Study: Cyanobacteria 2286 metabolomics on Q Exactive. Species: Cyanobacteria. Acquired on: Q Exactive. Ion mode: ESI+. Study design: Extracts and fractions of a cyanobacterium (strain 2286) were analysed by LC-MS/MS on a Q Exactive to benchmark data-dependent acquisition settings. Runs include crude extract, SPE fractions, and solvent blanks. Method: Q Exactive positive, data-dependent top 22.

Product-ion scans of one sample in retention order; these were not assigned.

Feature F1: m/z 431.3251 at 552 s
64.906 6
96.870 6
125.874 6
348.814 7
431.326 100

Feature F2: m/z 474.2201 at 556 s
258.997 4
277.007 8
351.135 11
369.146 7
387.153 35
392.161 4
405.163 100
410.169 10
423.174 14
428.179 19

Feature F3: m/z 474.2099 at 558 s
258.997 4
277.006 8
351.130 14
369.140 8
387.152 65
392.162 4
405.163 100
410.168 13
423.173 12
428.180 18

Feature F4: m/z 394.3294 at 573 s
61.056 6
114.055 20
220.175 7
225.247 7
394.330 100

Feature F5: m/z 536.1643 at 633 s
91.058 43
149.045 17
167.056 49
225.043 9
239.096 10
281.051 14
283.031 13
299.062 100
344.977 12
415.038 10
